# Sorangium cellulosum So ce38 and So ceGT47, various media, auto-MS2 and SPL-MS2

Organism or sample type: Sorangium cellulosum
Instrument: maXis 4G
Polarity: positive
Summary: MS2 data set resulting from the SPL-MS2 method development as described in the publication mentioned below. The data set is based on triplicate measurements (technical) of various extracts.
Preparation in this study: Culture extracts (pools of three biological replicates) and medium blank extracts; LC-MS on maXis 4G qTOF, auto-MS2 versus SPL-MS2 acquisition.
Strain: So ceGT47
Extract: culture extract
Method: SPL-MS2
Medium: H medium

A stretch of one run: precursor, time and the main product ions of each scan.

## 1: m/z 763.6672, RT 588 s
404.158 56
383.182 73
382.179 258
295.132 37
294.135 177
293.132 859
254.121 53
238.106 41
237.113 153
236.111 999

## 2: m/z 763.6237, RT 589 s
475.301 48
404.161 71
383.181 104
382.179 703
295.130 118
294.136 206
293.132 999
254.124 54
237.115 201
236.111 928

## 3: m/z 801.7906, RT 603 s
413.200 36
313.140 73
312.146 163
311.142 999
237.113 48
236.111 226

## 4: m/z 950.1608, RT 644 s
932.598 314
931.591 380
913.582 201
458.296 306
457.293 999
439.283 525
287.165 215
211.169 546
207.102 195
193.159 203

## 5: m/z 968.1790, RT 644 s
931.594 154
476.322 140
475.322 336
474.320 999
458.298 178
457.295 522
456.309 644
439.283 194
438.298 167
211.169 259

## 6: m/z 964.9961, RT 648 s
476.326 47
475.324 287
474.321 999
457.312 183
456.310 587
439.300 37
438.299 138
420.289 33
378.226 30
360.216 34

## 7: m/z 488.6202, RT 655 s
471.329 349
470.325 999
452.316 266
392.241 341
382.310 201
374.232 289
364.247 230
346.238 295
188.092 135
146.082 581

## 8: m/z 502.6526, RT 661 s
485.344 66
484.341 203
407.261 89
406.258 315
379.267 116
378.263 416
270.170 97
202.108 251
161.100 68
160.097 999

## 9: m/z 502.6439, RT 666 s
484.339 241
407.260 115
406.258 484
379.265 154
378.264 601
336.216 100
270.170 94
202.108 211
161.101 97
160.097 999

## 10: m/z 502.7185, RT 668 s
484.340 262
407.264 118
406.257 329
379.267 187
378.264 454
270.173 103
202.106 166
163.148 100
161.101 162
160.098 999

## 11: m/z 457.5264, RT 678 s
439.281 999
421.272 786
298.189 598
283.170 778
225.164 590
213.165 639
212.154 631
211.148 974
197.135 713
187.148 967

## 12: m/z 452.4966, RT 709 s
441.301 49
391.223 27
313.263 34
312.261 225
311.258 999
280.264 118
238.224 28
237.222 50
219.213 26
216.062 41

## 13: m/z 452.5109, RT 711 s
313.263 35
312.261 254
311.258 999
281.267 25
280.264 163
238.224 10
237.221 50
219.212 11
216.064 38

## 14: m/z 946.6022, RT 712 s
928.585 72
904.548 58
903.543 136
474.257 70
454.283 104
453.278 213
452.276 999
434.266 164
312.261 77
311.258 276

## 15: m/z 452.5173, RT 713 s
313.262 26
312.261 244
311.258 999
281.267 22
280.264 138
237.222 23
219.210 24
216.063 43
155.009 13

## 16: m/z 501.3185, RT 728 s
501.317 999
479.333 103
479.293 51
478.292 111
462.331 52
461.325 114
457.234 50
403.282 84

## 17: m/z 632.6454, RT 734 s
614.348 109
597.341 104
596.339 275
578.328 149
560.318 95
460.214 172
442.204 224
278.121 241
251.129 203
250.126 999

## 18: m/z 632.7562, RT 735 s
614.347 157
596.339 246
578.327 145
560.318 121
460.214 139
442.204 171
424.192 128
278.121 218
251.129 189
250.127 999

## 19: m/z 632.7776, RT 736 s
614.350 162
597.342 106
596.339 218
578.328 100
460.214 193
442.204 194
278.120 244
251.130 118
250.126 999
222.095 110

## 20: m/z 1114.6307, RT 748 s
616.354 183
615.352 563
614.348 999
598.344 97
597.341 416
596.338 911
579.335 83
578.328 239
278.121 134
250.128 86

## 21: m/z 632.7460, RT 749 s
614.350 320
597.342 144
596.340 379
578.329 206
460.214 223
442.203 130
354.188 128
278.121 262
251.129 147
250.127 999

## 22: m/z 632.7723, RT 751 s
615.352 139
614.349 371
597.343 197
596.339 391
578.329 289
460.213 225
442.203 135
354.188 217
278.121 299
250.126 999

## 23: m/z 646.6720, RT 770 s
629.368 163
628.365 316
611.355 147
610.354 379
592.343 234
474.229 197
428.225 187
278.122 235
251.128 172
250.126 999

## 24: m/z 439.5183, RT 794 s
353.208 635
239.180 754
223.149 718
221.133 638
213.164 739
211.148 703
209.132 721
197.133 999
187.150 650
173.133 701

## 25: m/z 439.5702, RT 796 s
421.272 772
353.211 812
249.163 878
237.163 767
223.148 672
213.165 693
211.148 930
209.133 999
197.133 851
185.133 928

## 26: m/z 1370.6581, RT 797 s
913.580 182
895.567 216
457.293 499
455.278 181
440.286 193
439.282 999
421.272 220
343.190 187
315.195 157
193.159 137

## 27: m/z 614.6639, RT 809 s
597.341 262
596.337 508
578.321 177
461.217 134
460.213 346
442.203 238
278.119 235
268.136 260
251.130 142
250.126 999

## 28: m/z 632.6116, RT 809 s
614.348 259
597.342 232
596.339 578
461.216 134
460.213 494
442.204 285
278.121 211
268.137 296
251.129 172
250.126 999

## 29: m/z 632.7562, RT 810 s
615.352 141
614.350 285
597.342 199
596.339 488
460.214 390
442.203 215
278.121 219
268.136 204
251.129 153
250.126 999

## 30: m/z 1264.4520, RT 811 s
617.352 25
616.352 117
615.353 397
614.350 999
598.341 44
597.342 187
596.339 430
578.328 32
460.213 55
250.126 35

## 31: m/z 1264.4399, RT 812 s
632.361 28
617.351 25
616.352 91
615.353 340
614.350 999
598.342 44
597.341 136
596.339 394
460.213 37
250.126 20

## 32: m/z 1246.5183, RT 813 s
617.352 36
616.351 145
615.352 419
615.303 15
614.349 999
598.345 34
597.342 76
596.339 233
460.213 35
250.128 16

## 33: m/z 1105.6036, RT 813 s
617.352 33
616.352 143
615.352 355
614.349 999
598.342 68
597.341 240
596.338 564
578.328 52
460.213 101
250.126 60

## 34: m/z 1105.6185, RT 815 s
616.353 109
615.351 371
614.349 999
598.340 62
597.341 295
596.337 613
579.329 56
578.327 90
460.215 105
250.125 80

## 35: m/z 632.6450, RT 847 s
597.339 262
596.338 653
579.331 142
578.328 452
560.316 149
372.197 143
354.187 183
278.120 275
266.120 199
250.126 999

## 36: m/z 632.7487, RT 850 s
597.343 282
596.337 739
579.332 188
578.328 430
460.213 144
372.198 162
354.187 181
278.121 331
251.130 163
250.126 999

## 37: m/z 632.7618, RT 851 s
597.341 280
596.338 674
579.330 167
578.327 383
495.476 203
372.198 181
354.189 184
278.121 222
266.121 180
250.126 999

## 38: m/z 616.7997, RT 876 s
599.357 286
598.354 623
580.344 234
445.221 316
444.219 999
426.208 364
278.121 150
268.136 261
251.129 140
250.126 861

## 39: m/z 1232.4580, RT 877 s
617.367 34
616.365 71
600.357 109
599.357 440
598.354 999
581.347 54
580.342 148
462.229 37
445.221 37
444.218 157

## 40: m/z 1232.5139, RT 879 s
617.368 75
616.364 67
600.357 131
599.357 339
598.354 999
580.344 149
562.334 56
462.227 48
445.222 44
444.218 124

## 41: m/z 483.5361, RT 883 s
465.289 47
421.306 79
389.218 89
388.215 273
387.213 999
369.206 42
325.211 47
313.271 47
290.148 50
275.124 50

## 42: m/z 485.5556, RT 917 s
464.344 435
463.340 999
445.332 254
424.322 197
423.321 316
389.226 172

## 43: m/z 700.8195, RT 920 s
605.418 59
561.514 62
560.511 443
559.507 999
558.529 58
465.341 56
464.344 92
463.343 106
395.254 82
306.279 80

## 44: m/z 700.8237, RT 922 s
636.494 72
561.510 109
560.509 476
559.507 999
485.325 61
463.340 62
306.278 91
279.268 93
263.237 51

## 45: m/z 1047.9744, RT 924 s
1030.550 266
1029.558 232
941.473 322
940.473 666
939.469 999
879.452 130
573.266 150
534.496 139
533.487 264
497.283 194

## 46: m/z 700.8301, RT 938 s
561.514 102
560.510 367
559.506 999
558.526 63
438.296 63
395.256 49
306.278 55
279.264 75
263.237 47
239.237 49

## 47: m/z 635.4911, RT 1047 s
593.488 319
495.474 469
401.336 377
384.328 243
383.325 999
369.309 304
366.298 327
365.314 968
351.299 282
269.284 370

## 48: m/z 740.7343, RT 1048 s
660.533 162
602.547 123
601.535 264
600.533 514
583.526 131
582.521 163
382.299 248
381.296 999
376.319 118
285.257 210

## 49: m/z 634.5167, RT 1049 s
591.472 145
495.477 214
401.336 431
383.325 999
369.310 271
366.301 282
365.315 549
351.301 165
347.307 141
255.267 176

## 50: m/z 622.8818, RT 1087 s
580.476 531
579.472 999
481.494 218
369.238 329
285.279 259
272.266 164
271.262 266
269.284 721
256.271 260
255.268 926

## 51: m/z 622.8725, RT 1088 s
580.477 309
579.472 779
481.495 134
383.254 136
369.239 332
285.278 240
271.263 285
269.284 826
256.271 210
255.268 999

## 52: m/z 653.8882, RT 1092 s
623.517 136
622.514 308
509.489 164
401.336 290
385.340 237
384.328 239
383.325 999
366.299 403
365.315 987
347.305 208

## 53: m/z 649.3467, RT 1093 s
606.493 161
605.487 330
510.495 164
509.491 857
401.336 231
385.340 206
383.325 999
366.300 402
365.314 930
269.285 150

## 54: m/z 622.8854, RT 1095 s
580.476 243
579.471 839
481.496 143
369.238 213
285.278 133
271.263 205
270.286 136
269.283 759
256.271 138
255.268 999

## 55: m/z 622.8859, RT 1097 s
580.477 460
579.472 961
481.496 172
369.237 335
285.278 234
271.262 372
270.286 177
269.283 787
256.272 222
255.268 999

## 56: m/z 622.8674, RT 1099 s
580.476 360
579.473 999
481.496 208
369.240 324
285.279 262
271.263 346
270.287 275
269.284 909
256.272 188
255.268 929

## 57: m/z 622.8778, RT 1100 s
580.477 329
579.473 979
481.498 184
369.238 377
365.243 196
271.262 395
270.287 177
269.284 971
256.272 188
255.268 999

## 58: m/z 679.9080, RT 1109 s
623.519 566
622.515 980
535.507 302
427.351 341
410.343 387
409.339 999
392.332 322
392.312 363
391.330 907
385.342 273

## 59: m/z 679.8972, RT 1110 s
623.515 184
622.513 587
536.510 215
535.504 342
427.351 279
410.343 354
409.340 999
392.315 350
391.330 675
277.253 226

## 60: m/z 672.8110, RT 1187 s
637.530 86
636.528 221
622.515 105
535.506 126
534.489 82
533.485 233
532.478 410
531.474 999
278.248 64
251.238 69

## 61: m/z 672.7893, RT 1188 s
637.536 116
636.534 139
622.513 59
533.488 74
532.478 383
531.474 999
279.267 72
278.247 78
235.203 57

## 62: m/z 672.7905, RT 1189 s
637.531 50
636.527 117
622.510 79
533.485 149
532.477 519
531.475 999
438.296 59
279.267 62
278.246 80
261.258 44

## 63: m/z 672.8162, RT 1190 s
636.529 127
535.507 36
533.485 141
532.478 307
531.475 999
438.303 40
396.258 34
395.258 47
279.251 39
278.249 120

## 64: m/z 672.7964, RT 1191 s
637.532 85
636.530 131
623.516 44
533.485 143
532.479 287
531.475 999
279.268 92
278.246 65
173.022 48

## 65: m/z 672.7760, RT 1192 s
637.533 50
636.531 186
622.517 47
533.484 133
532.478 404
531.474 999
279.270 95
279.257 41
278.247 111
261.254 52
